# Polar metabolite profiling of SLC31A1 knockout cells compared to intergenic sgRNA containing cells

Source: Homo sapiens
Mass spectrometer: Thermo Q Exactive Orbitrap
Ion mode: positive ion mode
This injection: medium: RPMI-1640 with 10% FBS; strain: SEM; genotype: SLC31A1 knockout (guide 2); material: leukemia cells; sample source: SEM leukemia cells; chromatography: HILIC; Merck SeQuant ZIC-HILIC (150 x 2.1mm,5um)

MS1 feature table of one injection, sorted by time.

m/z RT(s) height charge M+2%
224.055 185 3.1e5 - -
90.055 185 1.9e5 - -
352.059 185 1.4e5 - -
537.020 185 1.2e5 - -
246.170 186 1.2e6 1 -
172.116 186 8.3e5 - -
97.040 186 7.1e5 - -
146.980 186 6.8e5 - -
281.113 186 2.1e5 - -
171.055 186 1.9e5 - -
235.080 186 1.8e5 - -
105.074 186 1.6e5 - -
541.234 186 1.4e5 - -
215.066 186 1.3e5 - -
189.066 187 1.2e6 1 -
168.069 187 2.5e5 - -
119.060 187 2.0e5 - -
356.066 187 1.9e5 - -
399.064 187 1.5e5 - -
471.203 187 1.5e5 - -
97.076 188 7.7e5 - -
157.170 188 7.0e5 - -
120.065 188 4.5e5 - -
250.051 188 3.9e5 1 -
170.092 188 3.8e5 - -
248.134 188 3.5e5 - -
179.103 188 3.0e5 - -
160.087 188 2.0e5 - -
204.087 188 1.8e5 - -
238.107 190 1.5e5 - -
232.081 190 1.3e5 - -
218.102 190 1.2e5 - -
355.063 191 7.6e5 - -
138.055 191 5.2e5 - -
324.064 191 4.1e5 - -
529.234 191 2.7e5 - -
188.128 191 1.8e5 - -
235.060 191 1.7e5 - -
149.071 192 1.2e6 - -
200.055 192 2.9e5 - -
172.054 192 2.7e5 - -
250.093 192 2.0e5 - -
124.112 192 1.3e5 - -
142.123 193 2.1e5 - -
211.071 193 1.9e5 - -
128.034 193 1.3e5 - -
223.024 193 1.2e5 - -
170.117 194 5.4e5 1 -
146.081 194 3.9e5 - -
96.044 194 3.3e5 - -
199.108 194 3.2e5 - -
128.070 194 2.3e5 - -
240.050 194 1.4e5 - -
417.195 195 2.3e5 - -
559.997 195 2.1e5 - -
479.183 195 1.9e5 - -
226.071 195 1.2e5 - -
198.076 197 4.4e5 - -
210.040 197 2.9e5 - -
372.031 197 1.4e5 - -
255.170 197 1.3e5 - -
162.076 198 7.9e5 - -
693.991 198 3.3e5 1 30
172.060 198 2.8e5 - -
154.086 198 2.8e5 - -
199.071 198 1.7e5 - -
165.066 198 1.2e5 - -
85.076 199 1.2e6 - -
103.087 199 5.5e5 - -
504.887 199 2.0e5 - -
130.050 199 2.0e5 - -
113.023 199 1.5e5 - -
152.047 200 9.2e5 - -
215.102 200 3.3e5 - -
183.076 201 3.7e5 - -
457.200 201 2.1e5 - -
331.147 201 1.6e5 - -
400.204 201 1.3e5 - -
140.082 202 6.2e5 - -
137.082 202 4.7e5 - -
355.144 202 4.0e5 - -
942.819 202 3.5e5 1 46
154.097 202 2.6e5 - -
155.093 202 1.6e5 - -
155.045 202 1.5e5 - -
333.163 202 1.4e5 - -
206.102 202 1.4e5 - -
114.066 202 1.3e5 - -
175.098 202 1.3e5 - -
141.077 202 1.2e5 - -
272.110 202 1.2e5 - -
139.087 204 3.7e5 - -
131.027 204 1.9e5 - -
90.091 204 1.7e5 - -
255.097 204 1.5e5 - -
280.121 204 1.3e5 - -
631.027 205 3.4e5 - -
301.136 205 3.1e5 - -
74.096 205 2.3e5 - -
187.108 205 1.9e5 - -
